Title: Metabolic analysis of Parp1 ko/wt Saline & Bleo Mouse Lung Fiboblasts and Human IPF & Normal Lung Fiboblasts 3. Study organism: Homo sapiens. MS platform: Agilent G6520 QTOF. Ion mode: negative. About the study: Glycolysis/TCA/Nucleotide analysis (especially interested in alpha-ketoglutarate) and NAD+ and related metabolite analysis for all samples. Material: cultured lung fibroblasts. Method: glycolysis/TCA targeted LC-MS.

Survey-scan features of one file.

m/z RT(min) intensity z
959.983 22.32 1.8e3 -
285.099 22.32 1.2e3 -
330.917 22.45 1.9e3 1
233.923 22.47 1.1e3 -
119.136 22.55 1.1e3 -
285.099 22.60 1.3e3 -
248.971 22.64 1.4e3 -
283.263 22.69 3.2e3 -
176.044 22.72 1.1e3 -
983.997 22.75 1.3e3 -
1062.017 22.84 2.8e3 -
780.027 22.85 1.6e3 -
442.015 22.95 2.7e3 1
119.135 22.95 1.1e3 -
521.981 22.99 9.9e3 1
1031.015 23.05 1.5e3 -
1005.969 23.05 1.1e3 -
755.982 23.13 1.1e3 -
209.933 23.15 1.4e3 -
258.920 23.28 2.8e3 -
857.973 23.40 1.1e3 -
233.925 23.55 1.3e3 -
234.921 23.55 1.2e3 -
292.891 23.57 1.4e3 -
256.235 23.57 1.2e3 -
336.897 23.58 1.7e3 -
136.935 23.62 2.4e3 -
249.037 23.62 2.4e3 -
157.122 23.63 1.2e3 -
984.002 23.65 1.2e3 -
233.923 23.68 1.1e3 -
176.044 23.85 1.4e3 -
330.916 23.91 1.6e3 1
209.936 23.95 1.1e3 -
959.976 24.00 1.1e3 -
285.095 24.10 1.2e3 -
233.923 24.16 1.2e3 -
827.984 24.18 1.2e3 -
1176.236 24.20 1.3e3 -
136.891 24.21 1.2e3 -
234.921 24.39 1.3e3 -
119.135 24.44 1.4e3 -
285.099 24.46 1.6e3 -
312.906 24.51 1.4e3 -
193.053 24.73 1.1e3 -
174.955 24.76 2.8e3 -
156.945 24.81 1.2e3 -
157.123 24.89 1.3e3 -
1176.234 24.96 1.5e3 1
968.001 24.96 1.4e3 -
119.136 24.97 1.2e3 -
959.984 24.99 1.6e3 -
984.009 25.01 1.1e3 -
261.056 25.06 2.2e3 -
176.046 25.06 1.1e3 -
193.054 25.14 1.3e3 -
292.890 25.17 1.6e3 -
248.971 25.19 1.2e3 -
984.007 25.21 1.2e3 -
176.044 25.55 1.5e3 -
193.053 25.55 1.2e3 -
136.891 25.57 1.2e3 -
209.933 25.64 1.5e3 -
336.898 25.64 1.2e3 -
292.890 25.65 1.4e3 -
285.096 25.74 1.4e3 -
967.995 25.74 1.2e3 -
155.946 25.80 1.6e3 -
285.101 25.85 1.5e3 -
285.097 25.99 1.7e3 -
984.004 26.10 1.2e3 -
208.069 26.12 1.1e3 -
249.037 26.20 2.8e3 -
292.888 26.25 1.3e3 1
336.897 26.35 1.1e3 -
234.921 26.38 1.2e3 -
780.025 26.53 1.4e3 -
174.956 26.58 2.6e3 -
136.935 26.60 3.0e3 -
1042.033 26.60 1.3e3 -
292.890 26.63 2.0e3 -
234.923 26.63 1.4e3 -
193.055 26.63 1.4e3 -
173.957 26.65 3.2e3 -
156.945 26.65 1.4e3 -
257.819 26.66 1.3e3 -
984.003 26.68 1.3e3 -
172.957 26.70 2.5e4 -
232.924 26.70 6.5e3 -
154.946 26.71 1.2e4 1
233.924 26.73 1.3e3 -
487.284 26.75 1.3e3 -
197.807 26.75 1.1e3 -
155.945 26.76 1.5e3 -
343.071 26.78 1.5e3 -
255.822 26.90 1.5e3 -
257.818 26.91 1.4e3 -
605.998 27.05 1.6e3 -
219.844 27.06 1.1e3 -
281.248 27.10 1.4e3 -
